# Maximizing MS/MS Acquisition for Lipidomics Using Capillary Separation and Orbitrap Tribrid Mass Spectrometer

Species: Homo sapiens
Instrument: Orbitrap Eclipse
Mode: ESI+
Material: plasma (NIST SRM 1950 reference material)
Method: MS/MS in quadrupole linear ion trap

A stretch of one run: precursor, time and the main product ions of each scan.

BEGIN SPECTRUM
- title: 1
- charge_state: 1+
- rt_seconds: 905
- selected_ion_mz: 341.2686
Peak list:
{54.8991, 207} | {56.9670, 143}
{67.0581, 79} | {69.0031, 119}
{71.0870, 61} | {72.9940, 770}
{80.9640, 81} | {83.0991, 104}
{85.0370, 112} | {91.0820, 773}
{95.0630, 111} | {97.0121, 99}
{99.0291, 1000} | {106.9761, 40}
{109.0680, 49} | {113.0310, 39}
{121.0960, 56} | {123.0820, 86}
{147.0020, 58} | {179.0560, 52}
{183.0450, 46} | {193.0221, 40}
{229.1900, 89} | {253.1741, 45}
{263.2290, 39} | {267.3071, 40}
{280.9740, 48} | {281.2840, 44}
{283.2241, 46} | {285.1690, 182}
{296.2640, 50} | {299.0880, 52}
{305.3280, 86} | {323.2660, 175}
{324.8770, 223} | {325.2101, 111}
END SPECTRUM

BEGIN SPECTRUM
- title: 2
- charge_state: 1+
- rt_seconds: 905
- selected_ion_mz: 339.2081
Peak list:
{54.9791, 213} | {56.9530, 405}
{66.9201, 141} | {69.0141, 430}
{79.0230, 29} | {80.9890, 283}
{83.1040, 395} | {85.1060, 121}
{93.0250, 78} | {95.1180, 369}
{97.0630, 361} | {99.1030, 36}
{107.0840, 105} | {108.9911, 226}
{111.1090, 175} | {114.9570, 34}
{123.0850, 99} | {125.0280, 73}
{133.0210, 27} | {135.1460, 159}
{139.1001, 44} | {149.1230, 114}
{151.0920, 41} | {152.9410, 31}
{163.0880, 61} | {165.0721, 72}
{175.0760, 34} | {177.0650, 32}
{181.0470, 26} | {189.1210, 47}
{190.9890, 31} | {227.0630, 199}
{265.1941, 103} | {279.1480, 40}
{283.0870, 1000} | {321.2581, 152}
END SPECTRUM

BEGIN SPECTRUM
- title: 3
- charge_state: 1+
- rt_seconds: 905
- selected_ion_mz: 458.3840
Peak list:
{56.9421, 58} | {69.0940, 25}
{71.0301, 310} | {87.0030, 37}
{89.1120, 411} | {109.0730, 60}
{119.0800, 28} | {121.0451, 307}
{123.0720, 25} | {127.1251, 142}
{133.0640, 503} | {135.1001, 22}
{138.9660, 18} | {147.0560, 89}
{153.0551, 21} | {163.0230, 21}
{165.0390, 409} | {177.0741, 66}
{181.0661, 73} | {185.0930, 19}
{191.0691, 19} | {199.1371, 45}
{203.0470, 76} | {209.0520, 208}
{227.0541, 87} | {247.1420, 115}
{271.1470, 26} | {287.1951, 19}
{291.2630, 222} | {312.2271, 25}
{315.2300, 1000} | {335.1901, 39}
{387.2740, 27} | {422.2191, 18}
{440.2290, 22} | {441.3430, 224}
END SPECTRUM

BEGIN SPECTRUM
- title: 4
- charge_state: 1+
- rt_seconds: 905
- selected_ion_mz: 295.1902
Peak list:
{54.9820, 12} | {56.9411, 67}
{68.9940, 17} | {71.0551, 11}
{72.9891, 232} | {75.0250, 10}
{81.0850, 21} | {83.0891, 20}
{84.9810, 12} | {90.9930, 207}
{93.0780, 14} | {95.1110, 30}
{97.0760, 11} | {107.0960, 11}
{119.0061, 17} | {123.0350, 22}
{133.0641, 22} | {137.1330, 15}
{149.1160, 16} | {164.9801, 15}
{175.1190, 13} | {193.0961, 12}
{221.2160, 34} | {222.2041, 10}
{225.0150, 1000} | {227.0800, 187}
{229.0750, 19} | {238.9980, 36}
{249.1441, 16} | {267.2260, 24}
{277.1290, 24}
END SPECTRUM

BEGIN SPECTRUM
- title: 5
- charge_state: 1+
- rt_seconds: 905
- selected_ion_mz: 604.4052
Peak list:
{70.9771, 189} | {73.0940, 83}
{85.0590, 181} | {87.0330, 215}
{89.1051, 270} | {100.0580, 85}
{102.9761, 1000} | {104.1200, 272}
{121.0541, 153} | {133.0340, 417}
{135.0730, 116} | {147.0740, 196}
{153.0691, 86} | {162.9830, 83}
{164.9230, 211} | {177.0471, 148}
{184.1081, 311} | {191.0441, 109}
{207.1291, 128} | {209.0230, 142}
{211.0010, 79} | {247.2070, 475}
{263.1140, 82} | {273.1820, 80}
{291.3050, 500} | {335.1000, 117}
{349.1821, 81} | {355.0430, 94}
{361.4131, 88} | {393.0441, 144}
{397.3210, 80} | {403.3221, 122}
{443.1711, 86} | {544.1830, 82}
{545.2571, 79} | {569.3470, 116}
END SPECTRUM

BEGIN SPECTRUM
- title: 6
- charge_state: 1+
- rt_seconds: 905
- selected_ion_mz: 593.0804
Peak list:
{70.9771, 570} | {71.9060, 294}
{85.0740, 87} | {86.9670, 93}
{88.9680, 491} | {90.0110, 162}
{114.0220, 1000} | {115.0771, 491}
{130.9660, 125} | {131.9861, 116}
{133.0330, 623} | {133.9940, 154}
{135.0130, 107} | {146.9381, 125}
{164.9610, 114} | {177.0160, 108}
{184.0311, 147} | {209.2011, 76}
{247.0401, 72} | {248.0521, 79}
{249.1271, 81} | {292.2400, 228}
{293.2310, 261} | {295.1911, 85}
{299.0331, 78} | {405.3210, 224}
{449.1030, 132} | {450.1320, 220}
{468.1960, 73} | {476.9180, 69}
{490.9761, 156} | {533.4060, 83}
{534.2460, 148} | {556.9670, 85}
{575.4150, 111} | {576.4620, 318}
END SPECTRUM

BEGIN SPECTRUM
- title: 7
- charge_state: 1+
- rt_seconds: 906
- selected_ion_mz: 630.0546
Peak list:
{80.9420, 380} | {83.0421, 364}
{85.0680, 351} | {86.9220, 718}
{109.0450, 568} | {119.0120, 512}
{123.0100, 614} | {126.1320, 597}
{132.9721, 454} | {187.0650, 317}
{227.1590, 1000} | {229.0080, 351}
{240.9310, 474} | {260.2660, 327}
{288.0601, 562} | {298.0201, 956}
{302.1050, 491} | {313.0401, 356}
{314.0790, 454} | {326.3000, 405}
{373.0120, 341} | {374.3340, 581}
{386.0561, 484} | {391.3060, 322}
{444.1250, 318} | {474.2660, 324}
{480.1430, 317} | {528.4391, 330}
{551.9320, 379} | {556.3840, 644}
{570.2861, 916} | {570.6390, 428}
{584.3130, 651} | {589.1501, 339}
{594.0700, 357} | {603.4540, 693}
END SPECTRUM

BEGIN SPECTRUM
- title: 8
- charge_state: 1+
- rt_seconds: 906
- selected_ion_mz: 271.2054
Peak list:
{54.8920, 358} | {56.9211, 373}
{69.0380, 192} | {71.0400, 142}
{81.0201, 292} | {82.9610, 260}
{84.9680, 189} | {88.1200, 802}
{93.0301, 90} | {97.0860, 179}
{99.1040, 322} | {101.0001, 200}
{107.0410, 138} | {109.1041, 404}
{112.9930, 91} | {118.9960, 113}
{121.0380, 186} | {130.0921, 466}
{131.1610, 113} | {133.1551, 132}
{135.1081, 113} | {142.0661, 1000}
{145.0570, 135} | {147.1070, 295}
{151.0730, 105} | {158.8340, 137}
{175.1720, 125} | {187.1021, 424}
{188.9700, 88} | {197.1460, 223}
{201.1551, 162} | {213.0180, 81}
{215.0520, 284} | {229.0541, 309}
{243.2660, 125} | {253.1660, 372}
END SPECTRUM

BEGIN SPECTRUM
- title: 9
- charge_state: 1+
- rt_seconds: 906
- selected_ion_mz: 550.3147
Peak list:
{73.0310, 68} | {85.9771, 19}
{87.0300, 10} | {89.9280, 26}
{90.9791, 38} | {119.1220, 268}
{120.0941, 16} | {125.0511, 10}
{129.1210, 13} | {133.0010, 41}
{134.9980, 27} | {136.0411, 17}
{149.0231, 271} | {167.0290, 227}
{184.0800, 189} | {185.0780, 79}
{186.0260, 49} | {221.0860, 746}
{223.0510, 12} | {225.0190, 493}
{227.0670, 67} | {235.1891, 13}
{236.9540, 34} | {238.9360, 1000}
{279.0540, 20} | {281.0320, 64}
{283.1260, 11} | {295.0821, 313}
{299.0081, 337} | {313.1050, 98}
{355.0861, 88} | {358.8900, 39}
{369.1580, 359} | {387.0820, 14}
{491.3510, 90} | {533.3000, 22}
END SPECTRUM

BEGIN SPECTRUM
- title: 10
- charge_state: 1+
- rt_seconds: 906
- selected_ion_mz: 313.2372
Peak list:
{54.9311, 46} | {56.9460, 26}
{73.1000, 14} | {81.0490, 21}
{83.0950, 15} | {91.0651, 1000}
{95.0720, 14} | {99.0370, 178}
{148.9850, 504} | {225.0190, 55}
{227.0310, 12} | {241.0681, 13}
{257.1300, 11} | {295.2471, 16}
END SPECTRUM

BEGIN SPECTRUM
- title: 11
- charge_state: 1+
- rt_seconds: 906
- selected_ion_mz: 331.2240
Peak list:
{55.0610, 100} | {57.0360, 44}
{68.9210, 43} | {70.9860, 28}
{72.9781, 119} | {81.0021, 88}
{83.0361, 29} | {95.0901, 36}
{97.0531, 40} | {99.0130, 1000}
{108.0441, 95} | {109.0110, 62}
{111.0281, 33} | {117.0220, 108}
{121.0301, 59} | {123.1430, 47}
{133.0470, 28} | {149.0220, 82}
{161.1150, 54} | {171.0770, 25}
{178.9431, 26} | {191.0590, 41}
{197.0270, 53} | {199.1550, 27}
{201.0160, 26} | {203.1851, 24}
{215.0320, 76} | {217.1281, 31}
{227.0410, 26} | {229.1030, 102}
{238.1210, 30} | {258.9510, 27}
{271.0750, 116} | {275.1501, 62}
{285.0960, 35} | {313.1930, 93}
END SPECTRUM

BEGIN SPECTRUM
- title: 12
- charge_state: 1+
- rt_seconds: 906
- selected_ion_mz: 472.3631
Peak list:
{71.0390, 216} | {85.0931, 191}
{87.0630, 155} | {88.9441, 141}
{95.0731, 53} | {102.0730, 74}
{103.0141, 1000} | {107.1260, 63}
{109.0770, 167} | {121.0580, 244}
{127.0451, 790} | {133.0260, 261}
{135.0730, 49} | {147.0090, 181}
{149.1040, 112} | {162.9820, 152}
{165.1820, 217} | {176.9971, 96}
{181.1310, 122} | {183.0620, 76}
{191.1750, 91} | {199.1041, 126}
{203.0280, 85} | {209.1530, 77}
{223.1740, 145} | {247.2290, 386}
{270.9690, 68} | {271.2850, 44}
{291.0500, 47} | {311.1480, 295}
{329.1960, 212} | {349.0370, 89}
{349.4170, 83} | {419.1851, 57}
{437.3310, 521} | {454.2241, 50}
END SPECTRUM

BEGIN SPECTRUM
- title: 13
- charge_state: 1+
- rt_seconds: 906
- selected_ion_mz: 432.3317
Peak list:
{56.9810, 22} | {60.9050, 11}
{68.9980, 58} | {70.9990, 18}
{81.0400, 15} | {82.9570, 24}
{85.0491, 19} | {91.0120, 14}
{95.0540, 10} | {97.1090, 20}
{107.1370, 30} | {111.0500, 41}
{113.0920, 21} | {117.0500, 70}
{119.0090, 1000} | {121.1040, 10}
{129.0180, 23} | {133.0330, 29}
{135.1190, 345} | {147.0450, 31}
{245.2060, 15} | {263.1761, 14}
{281.1160, 42} | {299.2110, 47}
{355.2130, 55} | {397.2801, 168}
{397.7431, 13} | {414.2350, 11}
{415.2521, 19}
END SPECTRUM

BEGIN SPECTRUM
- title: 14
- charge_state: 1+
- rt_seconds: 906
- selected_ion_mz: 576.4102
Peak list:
{71.0140, 229} | {85.0930, 135}
{86.9911, 599} | {88.9650, 813}
{102.0690, 221} | {103.1291, 118}
{104.0711, 701} | {121.0000, 227}
{123.0740, 229} | {131.1141, 561}
{133.1160, 345} | {135.0770, 235}
{159.0870, 1000} | {165.1560, 201}
{175.0030, 160} | {177.0751, 233}
{184.0660, 212} | {197.1571, 191}
{202.1500, 505} | {213.1930, 117}
{233.0370, 158} | {271.0200, 161}
{282.1100, 137} | {284.1110, 194}
{291.2681, 142} | {315.0940, 165}
{334.6600, 262} | {359.2340, 188}
{379.2860, 490} | {413.3400, 116}
{425.6711, 169} | {426.1100, 190}
{476.2830, 324} | {485.3180, 241}
{526.7080, 270} | {559.4850, 122}
END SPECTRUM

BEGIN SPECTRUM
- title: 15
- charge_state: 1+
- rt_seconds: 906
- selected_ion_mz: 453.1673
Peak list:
{61.9300, 89} | {81.0600, 101}
{84.9100, 70} | {95.1120, 140}
{100.1240, 94} | {109.0511, 204}
{113.0080, 266} | {117.1520, 77}
{121.1240, 143} | {123.0430, 270}
{125.0660, 113} | {133.0600, 166}
{137.0041, 81} | {149.0970, 113}
{177.0090, 72} | {179.1250, 91}
{181.0070, 102} | {201.1580, 101}
{209.1400, 193} | {209.9860, 131}
{226.1370, 78} | {227.1501, 75}
{239.0560, 109} | {263.2170, 102}
{281.2970, 83} | {283.0510, 93}
{311.2421, 131} | {312.3540, 771}
{331.1850, 85} | {375.3350, 131}
{389.2721, 83} | {393.0280, 107}
{393.3800, 284} | {417.0220, 114}
{417.4160, 250} | {435.2520, 1000}
END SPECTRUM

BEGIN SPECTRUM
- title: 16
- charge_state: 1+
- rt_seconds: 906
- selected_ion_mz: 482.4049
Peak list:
{56.9750, 43} | {71.0560, 40}
{86.0891, 64} | {87.0240, 15}
{89.0281, 103} | {99.0430, 12}
{103.0660, 23} | {104.1180, 499}
{121.0211, 15} | {133.1131, 90}
{142.0320, 38} | {146.9601, 12}
{177.0720, 24} | {183.9980, 1000}
{195.1181, 12} | {202.1451, 12}
{227.2070, 735} | {235.2350, 12}
{238.8540, 14} | {283.0460, 30}
{290.3520, 10} | {297.2630, 12}
{299.1260, 16} | {338.2690, 35}
{411.3721, 10} | {429.4271, 15}
{464.3200, 115} | {465.2870, 41}
END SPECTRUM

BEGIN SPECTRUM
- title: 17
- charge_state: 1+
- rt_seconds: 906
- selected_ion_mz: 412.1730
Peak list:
{56.9460, 411} | {59.0240, 798}
{83.0400, 263} | {83.9630, 235}
{85.0601, 763} | {86.9811, 1000}
{89.0031, 246} | {100.1110, 306}
{101.9920, 425} | {109.0390, 220}
{123.0720, 412} | {133.0380, 369}
{142.0510, 212} | {144.8631, 176}
{165.0270, 197} | {169.0731, 242}
{180.8721, 361} | {184.1560, 392}
{231.0810, 222} | {241.0551, 245}
{257.1521, 221} | {268.1320, 298}
{270.9821, 240} | {272.1431, 310}
{284.1650, 300} | {284.8200, 285}
{312.3240, 955} | {324.1250, 236}
{328.1930, 389} | {337.2400, 269}
{352.2220, 287} | {370.1510, 378}
{376.3221, 215} | {383.9821, 209}
{384.3531, 207} | {395.1760, 299}
END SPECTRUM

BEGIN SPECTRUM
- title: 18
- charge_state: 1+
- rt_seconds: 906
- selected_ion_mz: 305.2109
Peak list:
{54.9120, 38} | {56.9841, 254}
{69.0570, 63} | {71.0201, 162}
{81.0420, 55} | {83.0900, 56}
{89.1101, 46} | {94.9560, 54}
{97.0881, 33} | {107.0850, 57}
{109.0190, 64} | {111.1111, 46}
{119.1040, 39} | {121.0451, 31}
{123.1240, 90} | {133.1150, 33}
{135.0480, 71} | {144.9710, 38}
{151.0520, 28} | {161.2000, 57}
{163.0311, 31} | {164.0161, 1000}
{165.0440, 30} | {171.0380, 33}
{179.0490, 31} | {199.0830, 35}
{201.1940, 66} | {203.2291, 38}
{215.0670, 51} | {217.1060, 39}
{231.1440, 44} | {243.2251, 38}
{245.1660, 33} | {259.1080, 38}
{269.1620, 76} | {287.1890, 189}
END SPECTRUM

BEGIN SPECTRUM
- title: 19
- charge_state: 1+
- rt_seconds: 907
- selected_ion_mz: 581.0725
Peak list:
{60.9760, 122} | {61.9310, 253}
{73.1000, 16} | {83.1140, 16}
{91.0880, 21} | {104.0011, 1000}
{123.0291, 28} | {138.9881, 23}
{146.9701, 25} | {165.0141, 20}
{168.9531, 18} | {196.9781, 37}
{239.1131, 37} | {263.2550, 24}
{268.9530, 24} | {283.1170, 16}
{297.2870, 18} | {299.1060, 29}
{353.1620, 20} | {393.1490, 22}
{405.3481, 25} | {423.2090, 21}
{469.0310, 93} | {479.3230, 21}
{487.0910, 25} | {497.1051, 32}
{508.0221, 26} | {509.2580, 20}
{521.4280, 72} | {521.9600, 28}
{522.3311, 40} | {525.1990, 259}
{538.7010, 25} | {563.2791, 26}
{563.9070, 148} | {577.0600, 22}
END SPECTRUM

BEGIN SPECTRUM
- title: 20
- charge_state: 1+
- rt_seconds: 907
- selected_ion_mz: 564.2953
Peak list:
{58.9951, 24} | {60.9490, 28}
{62.0080, 80} | {69.0260, 18}
{89.0821, 28} | {104.0210, 263}
{111.0641, 21} | {119.1370, 1000}
{124.1330, 29} | {125.1411, 13}
{128.9260, 69} | {133.0380, 173}
{135.9900, 195} | {137.0850, 46}
{177.0160, 12} | {183.9790, 12}
{246.0251, 11} | {251.2281, 10}
{264.1741, 13} | {279.0070, 46}
{279.3361, 51} | {302.0351, 16}
{310.3730, 16} | {413.2630, 47}
{449.1270, 13} | {461.2670, 64}
{470.5701, 13} | {485.4081, 11}
{503.2021, 18} | {505.3840, 37}
{508.1891, 13} | {511.3801, 10}
{526.3170, 12} | {547.2170, 35}
END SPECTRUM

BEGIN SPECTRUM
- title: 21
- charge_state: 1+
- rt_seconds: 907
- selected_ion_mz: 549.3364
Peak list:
{71.0550, 15} | {86.0601, 36}
{89.0270, 54} | {90.0490, 21}
{104.1070, 16} | {119.0250, 25}
{120.0761, 15} | {122.0260, 11}
{133.0901, 50} | {134.0170, 33}
{135.1331, 25} | {136.1050, 14}
{165.1380, 25} | {166.0800, 14}
{177.0400, 17} | {184.0500, 1000}
{185.1021, 283} | {209.1380, 12}
{210.2200, 11} | {248.2930, 12}
{249.1911, 11} | {292.2130, 22}
{293.2751, 24} | {294.2420, 21}
{336.1820, 10} | {405.2830, 21}
{406.2960, 20} | {506.2510, 11}
{531.4500, 17} | {532.4330, 47}
END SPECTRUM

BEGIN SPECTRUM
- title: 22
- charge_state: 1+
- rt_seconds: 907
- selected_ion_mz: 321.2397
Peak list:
{57.0280, 1000} | {69.1011, 71}
{69.9010, 52} | {71.0991, 853}
{81.0370, 96} | {83.0900, 201}
{84.1101, 55} | {85.0311, 831}
{89.0820, 357} | {95.0361, 195}
{97.1280, 67} | {98.9610, 246}
{102.0100, 71} | {107.0300, 171}
{119.1150, 52} | {123.1001, 203}
{125.1110, 74} | {128.0510, 72}
{131.0660, 58} | {133.1040, 165}
{143.0440, 116} | {151.1580, 148}
{161.0190, 128} | {165.0510, 147}
{189.9220, 51} | {201.0970, 61}
{231.2730, 54} | {243.0961, 131}
{259.2100, 165} | {261.1190, 87}
{266.1131, 164} | {269.3081, 108}
{286.7880, 76} | {287.1450, 206}
{304.2290, 242} | {305.1610, 143}
END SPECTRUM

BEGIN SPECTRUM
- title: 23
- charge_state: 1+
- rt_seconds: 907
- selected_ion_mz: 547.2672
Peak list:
{71.0820, 264} | {85.1171, 195}
{86.0770, 61} | {87.0181, 169}
{90.1190, 172} | {105.1330, 77}
{119.1500, 289} | {121.1021, 233}
{122.0731, 87} | {133.0891, 1000}
{134.0961, 278} | {147.1151, 82}
{165.1030, 305} | {166.1171, 193}
{177.1451, 294} | {178.1151, 120}
{184.1040, 131} | {185.0840, 85}
{186.1030, 77} | {209.1080, 182}
{210.1181, 113} | {221.1120, 51}
{247.2021, 239} | {248.2070, 293}
{274.2370, 45} | {291.2080, 384}
{292.2501, 667} | {315.2060, 47}
{316.2110, 56} | {335.2310, 57}
{336.2461, 155} | {360.1511, 50}
{403.3020, 194} | {404.2451, 424}
{529.3430, 70} | {530.3790, 592}
END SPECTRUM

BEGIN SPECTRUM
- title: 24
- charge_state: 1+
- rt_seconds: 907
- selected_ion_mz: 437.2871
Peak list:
{56.9310, 47} | {61.9600, 35}
{71.0751, 38} | {81.0790, 28}
{84.0740, 15} | {85.0940, 45}
{87.0391, 24} | {89.0310, 59}
{95.1100, 12} | {102.0430, 48}
{103.1060, 27} | {109.0300, 10}
{111.1210, 10} | {123.0671, 32}
{129.0890, 11} | {133.0361, 80}
{142.1000, 17} | {149.0690, 16}
{184.0960, 23} | {195.1580, 11}
{227.1790, 368} | {234.8650, 15}
{235.2381, 14} | {239.1091, 46}
{281.0370, 66} | {281.3491, 122}
{298.3130, 188} | {322.2220, 45}
{338.2990, 1000} | {339.0170, 17}
{364.2610, 18} | {378.3170, 43}
{382.2040, 14} | {420.5010, 16}
{421.3540, 17}
END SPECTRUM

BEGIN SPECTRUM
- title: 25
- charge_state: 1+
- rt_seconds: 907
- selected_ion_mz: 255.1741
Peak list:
{54.9790, 136} | {57.0020, 284}
{69.0100, 177} | {71.0911, 89}
{81.0820, 126} | {83.0260, 128}
{85.0580, 73} | {88.0151, 33}
{92.9981, 39} | {95.1161, 132}
{99.1210, 45} | {107.1460, 63}
{109.1111, 86} | {111.1441, 86}
{114.0110, 60} | {119.1590, 43}
{120.9280, 90} | {123.0391, 92}
{129.0280, 39} | {131.0660, 52}
{135.0730, 67} | {142.1001, 62}
{143.0460, 54} | {157.0611, 225}
{161.0690, 44} | {171.1001, 156}
{173.0710, 50} | {181.0780, 46}
{182.9391, 34} | {185.1300, 92}
{195.0820, 199} | {199.0990, 1000}
{209.0851, 35} | {213.0670, 130}
{227.1001, 68} | {237.1250, 110}
END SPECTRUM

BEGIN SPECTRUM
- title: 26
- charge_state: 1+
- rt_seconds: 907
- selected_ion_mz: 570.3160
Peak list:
{71.0031, 165} | {83.0480, 23}
{85.0660, 66} | {86.0960, 274}
{89.0421, 266} | {94.9951, 35}
{102.9140, 27} | {104.0441, 103}
{105.0571, 40} | {117.0360, 24}
{123.1060, 33} | {125.0600, 24}
{133.0280, 257} | {146.9921, 994}
{177.1600, 97} | {183.9940, 1000}
{185.0901, 26} | {205.1250, 61}
{221.1280, 21} | {227.2420, 93}
{272.2081, 24} | {365.3271, 371}
{371.1120, 38} | {387.2280, 296}
{443.3030, 31} | {465.2151, 300}
{499.3750, 26} | {502.3201, 27}
{509.2590, 39} | {510.7340, 33}
{511.2360, 779} | {517.2880, 29}
{524.3710, 93} | {552.2130, 47}
{552.5680, 29} | {553.3350, 62}
END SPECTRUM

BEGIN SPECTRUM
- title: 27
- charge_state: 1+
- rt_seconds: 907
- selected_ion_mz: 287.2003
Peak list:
{56.9930, 38} | {68.9601, 71}
{73.0051, 30} | {81.0860, 43}
{83.0430, 24} | {94.9800, 17}
{99.0570, 156} | {107.0280, 16}
{109.1021, 28} | {111.0810, 70}
{117.0460, 35} | {119.0981, 25}
{123.0440, 26} | {125.0630, 19}
{133.1380, 16} | {135.1530, 27}
{146.9870, 28} | {149.0580, 22}
{161.0560, 30} | {173.1670, 21}
{175.0410, 34} | {180.0290, 1000}
{181.0641, 662} | {187.1580, 25}
{195.0741, 44} | {199.1450, 24}
{201.1450, 37} | {213.2360, 36}
{215.1061, 25} | {217.1361, 19}
{227.1340, 28} | {231.2250, 21}
{243.0690, 31} | {269.2410, 144}
{270.9791, 21} | {271.9940, 20}
END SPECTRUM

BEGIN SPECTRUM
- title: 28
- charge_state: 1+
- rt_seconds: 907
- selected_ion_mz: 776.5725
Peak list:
{71.0310, 98} | {86.9670, 159}
{89.0720, 1000} | {100.9500, 55}
{104.0180, 138} | {123.1550, 50}
{162.0341, 66} | {177.1190, 310}
{183.9890, 116} | {201.1350, 133}
{217.1800, 71} | {228.9850, 50}
{239.2630, 47} | {245.9501, 62}
{277.0650, 66} | {294.7130, 61}
{295.2570, 48} | {343.3591, 69}
{357.1830, 84} | {372.1380, 74}
{382.3210, 101} | {385.6731, 73}
{390.3570, 69} | {426.4130, 75}
{427.7460, 54} | {437.1241, 65}
{469.1591, 48} | {485.1300, 63}
{487.2510, 58} | {529.1790, 52}
{533.0770, 51} | {578.4891, 48}
{579.9150, 88} | {591.4920, 67}
{661.4310, 53} | {758.5701, 68}
END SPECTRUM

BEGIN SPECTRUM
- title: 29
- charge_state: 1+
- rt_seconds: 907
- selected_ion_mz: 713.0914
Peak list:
{81.0660, 91} | {83.0200, 49}
{125.0010, 54} | {132.9380, 38}
{175.0790, 63} | {196.1301, 49}
{210.1220, 45} | {243.9621, 42}
{354.8230, 56} | {382.9971, 183}
{395.2760, 45} | {397.7461, 75}
{424.8860, 188} | {428.7071, 46}
{439.5110, 37} | {439.9141, 75}
{440.3280, 37} | {466.9820, 202}
{478.0290, 40} | {481.8031, 163}
{508.2750, 49} | {508.8660, 178}
{512.9160, 106} | {561.9310, 94}
{573.1551, 36} | {576.7480, 122}
{580.2101, 92} | {589.8621, 40}
{603.5970, 69} | {604.0020, 123}
{611.7010, 89} | {612.1190, 1000}
{628.2530, 52} | {636.0360, 52}
{637.2701, 161} | {696.5850, 56}
END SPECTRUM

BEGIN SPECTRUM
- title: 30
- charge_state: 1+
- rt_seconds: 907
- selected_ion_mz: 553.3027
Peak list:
{119.0531, 174} | {149.0701, 212}
{166.9570, 184} | {174.1060, 594}
{221.1110, 424} | {222.1270, 489}
{223.1541, 410} | {224.0531, 206}
{224.9300, 275} | {226.0530, 436}
{227.0151, 319} | {239.1020, 287}
{240.1051, 574} | {241.1050, 356}
{242.0970, 232} | {271.1450, 216}
{286.1610, 587} | {296.0890, 244}
{297.0880, 288} | {298.1470, 159}
{298.9791, 278} | {300.9951, 248}
{301.8730, 280} | {348.0061, 184}
{371.0440, 203} | {372.0100, 183}
{372.3230, 168} | {384.6810, 251}
{403.2410, 202} | {404.2020, 671}
{417.1800, 209} | {424.2050, 607}
{460.2291, 161} | {480.2540, 1000}
{507.3110, 178} | {536.3710, 368}
END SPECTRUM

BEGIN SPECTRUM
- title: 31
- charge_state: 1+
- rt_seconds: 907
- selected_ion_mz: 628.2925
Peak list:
{85.0720, 176} | {86.9730, 203}
{88.9910, 116} | {100.0630, 188}
{104.1251, 1000} | {105.0900, 202}
{132.9390, 122} | {166.9250, 107}
{183.1021, 107} | {184.1681, 137}
{221.1240, 127} | {222.9471, 344}
{224.9451, 172} | {226.9240, 233}
{239.2450, 177} | {240.0941, 158}
{240.9660, 227} | {246.2551, 97}
{297.1330, 263} | {298.8000, 126}
{301.0050, 127} | {304.0301, 100}
{343.2471, 195} | {355.2410, 150}
{371.1510, 176} | {399.4061, 119}
{401.1360, 115} | {428.0751, 119}
{445.2460, 123} | {484.3490, 931}
{526.0551, 138} | {526.3961, 211}
{543.5060, 762} | {573.6210, 110}
{582.2740, 603} | {610.4310, 155}
END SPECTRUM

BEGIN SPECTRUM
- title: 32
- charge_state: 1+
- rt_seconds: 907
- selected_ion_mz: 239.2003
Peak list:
{54.9441, 97} | {56.9611, 288}
{58.9550, 39} | {67.0241, 87}
{69.0001, 164} | {70.9840, 121}
{72.9610, 383} | {80.9880, 106}
{82.9960, 131} | {85.0681, 86}
{89.0671, 195} | {91.0611, 473}
{97.0610, 102} | {105.0100, 263}
{107.0260, 43} | {109.1081, 195}
{119.0371, 189} | {121.0631, 65}
{123.0520, 126} | {133.0810, 193}
{136.9920, 165} | {141.0831, 75}
{148.9730, 45} | {155.1010, 55}
{160.8760, 45} | {162.9300, 64}
{165.0231, 95} | {167.1050, 46}
{169.1740, 49} | {181.0710, 37}
{183.0511, 153} | {193.0580, 55}
{197.1130, 206} | {203.2121, 48}
{211.0951, 68} | {221.0531, 1000}
END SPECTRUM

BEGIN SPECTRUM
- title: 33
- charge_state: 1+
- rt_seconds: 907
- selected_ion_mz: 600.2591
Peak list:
{71.0830, 379} | {73.0050, 56}
{86.0740, 90} | {86.9590, 83}
{88.9290, 881} | {99.0770, 59}
{100.9921, 51} | {102.1201, 36}
{104.0960, 777} | {111.0940, 39}
{117.0740, 39} | {131.0000, 31}
{133.0721, 1000} | {141.1210, 34}
{146.9910, 51} | {175.0270, 34}
{177.0410, 350} | {184.1170, 49}
{217.0101, 47} | {221.1771, 104}
{257.0970, 35} | {283.0891, 56}
{298.2630, 34} | {309.1900, 38}
{327.3251, 103} | {371.3950, 31}
{385.3031, 39} | {415.2130, 254}
{417.1230, 36} | {483.2460, 951}
{495.1690, 30} | {540.1951, 47}
{542.3220, 812} | {544.2711, 35}
{582.2861, 42} | {583.3800, 53}
END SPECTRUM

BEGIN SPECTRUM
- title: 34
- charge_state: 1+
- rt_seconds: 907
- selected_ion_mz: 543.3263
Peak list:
{105.1230, 149} | {146.9521, 79}
{338.3330, 41} | {360.3500, 10}
{440.2990, 14} | {483.4790, 137}
{484.3360, 1000}
END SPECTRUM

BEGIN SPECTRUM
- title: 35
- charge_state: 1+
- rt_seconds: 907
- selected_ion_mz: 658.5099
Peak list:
{71.0480, 332} | {83.0310, 85}
{85.0781, 199} | {86.0160, 116}
{86.9461, 119} | {89.0480, 1000}
{89.9900, 96} | {105.0610, 71}
{111.1420, 61} | {117.0961, 112}
{121.1641, 80} | {133.1280, 973}
{133.9161, 153} | {151.1660, 63}
{157.0420, 61} | {177.0281, 537}
{177.9530, 190} | {184.0071, 78}
{195.0850, 76} | {222.9921, 120}
{227.2181, 73} | {291.1091, 68}
{334.9250, 71} | {371.0440, 66}
{401.0350, 82} | {460.2631, 77}
{490.3560, 68} | {497.5260, 66}
{527.1210, 60} | {529.0301, 67}
{543.3330, 67} | {591.2451, 115}
{624.3041, 107} | {640.1800, 69}
{641.3730, 99} | {642.4220, 128}
END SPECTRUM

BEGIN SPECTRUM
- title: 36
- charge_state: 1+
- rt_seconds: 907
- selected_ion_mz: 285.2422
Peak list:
{54.9421, 351} | {56.9910, 972}
{66.9941, 411} | {68.9710, 567}
{71.0651, 380} | {81.0151, 677}
{83.9881, 627} | {84.9910, 457}
{88.0290, 422} | {89.0450, 303}
{93.0581, 590} | {95.0510, 841}
{97.0430, 397} | {99.0680, 963}
{109.0830, 789} | {121.0061, 917}
{123.1510, 697} | {135.0061, 336}
{142.0660, 801} | {143.0560, 505}
{144.0420, 639} | {145.0550, 252}
{147.0110, 236} | {160.0020, 455}
{161.0190, 428} | {171.1461, 333}
{172.9801, 279} | {211.1700, 285}
{216.0860, 269} | {225.0771, 463}
{229.1180, 293} | {239.2420, 342}
{243.0891, 307} | {257.1560, 213}
{267.1391, 581} | {268.9300, 1000}
END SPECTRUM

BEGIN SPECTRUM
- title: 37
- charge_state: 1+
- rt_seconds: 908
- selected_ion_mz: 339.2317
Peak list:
{54.9170, 119} | {57.0031, 245}
{66.9851, 106} | {69.1011, 248}
{71.0511, 65} | {79.0070, 27}
{81.0730, 176} | {83.1121, 231}
{85.0460, 51} | {95.1320, 178}
{97.0510, 204} | {107.0891, 55}
{109.1410, 125} | {111.1210, 79}
{121.1210, 123} | {125.1031, 39}
{133.1640, 37} | {135.1600, 83}
{137.1170, 53} | {139.0480, 23}
{147.0691, 34} | {149.0940, 49}
{151.0610, 31} | {163.0981, 19}
{165.0450, 39} | {167.0651, 17}
{175.0980, 45} | {177.0910, 17}
{189.1291, 43} | {191.1060, 16}
{227.0540, 164} | {247.0341, 38}
{265.2280, 52} | {283.1471, 814}
{321.2820, 115} | {339.2310, 1000}
END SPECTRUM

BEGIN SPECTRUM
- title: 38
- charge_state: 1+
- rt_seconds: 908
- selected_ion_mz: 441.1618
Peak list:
{56.9610, 98} | {68.9760, 24}
{71.0201, 211} | {73.0080, 27}
{86.9790, 25} | {89.0841, 510}
{95.0660, 46} | {97.0980, 26}
{99.0670, 1000} | {102.0360, 43}
{109.0640, 37} | {121.0051, 333}
{122.9780, 35} | {126.9770, 34}
{133.0551, 286} | {139.0170, 26}
{147.0390, 49} | {149.0520, 34}
{165.0620, 341} | {175.0820, 23}
{177.0201, 32} | {181.2230, 24}
{202.2150, 38} | {203.1080, 70}
{209.0721, 100} | {227.1020, 31}
{247.1781, 116} | {271.1201, 24}
{287.0730, 21} | {291.1640, 104}
{315.0850, 217} | {329.0011, 32}
{351.9970, 386} | {381.3720, 36}
{385.1190, 43} | {423.3671, 56}
END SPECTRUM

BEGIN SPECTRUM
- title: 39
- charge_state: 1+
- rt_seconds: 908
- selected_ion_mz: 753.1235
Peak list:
{84.0610, 105} | {87.0180, 241}
{121.1260, 126} | {183.9631, 752}
{227.1170, 96} | {277.1880, 118}
{306.3290, 99} | {334.2020, 136}
{346.8680, 150} | {352.8460, 221}
{370.8340, 97} | {384.3400, 105}
{417.0490, 89} | {425.3270, 115}
{430.9520, 97} | {448.1610, 270}
{453.0880, 89} | {461.1760, 158}
{462.5300, 142} | {467.3850, 156}
{483.0961, 133} | {512.3310, 99}
{523.0901, 158} | {527.3460, 146}
{528.3740, 108} | {541.5200, 271}
{579.0700, 151} | {581.0110, 168}
{593.3760, 276} | {611.8510, 1000}
{612.1970, 797} | {617.3280, 282}
{639.8791, 130} | {684.5240, 185}
{693.0140, 132} | {735.2060, 132}
END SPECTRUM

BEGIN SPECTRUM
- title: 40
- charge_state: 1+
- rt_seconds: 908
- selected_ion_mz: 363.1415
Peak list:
{56.9391, 412} | {57.9891, 65}
{67.0231, 78} | {71.0780, 141}
{81.0470, 386} | {85.0041, 189}
{89.0770, 142} | {95.0710, 194}
{99.0401, 71} | {102.0881, 385}
{108.9630, 61} | {115.0960, 68}
{121.1460, 61} | {123.0950, 789}
{133.0800, 73} | {135.0611, 65}
{143.0961, 627} | {145.0211, 155}
{149.0270, 611} | {158.9881, 159}
{176.9660, 83} | {184.0580, 312}
{193.2010, 262} | {202.1391, 1000}
{203.0840, 69} | {216.0940, 259}
{227.0851, 80} | {242.9880, 61}
{245.1391, 142} | {250.1521, 118}
{251.0440, 66} | {284.2980, 206}
{284.7190, 293} | {285.2321, 223}
{303.2070, 83} | {345.3230, 160}
END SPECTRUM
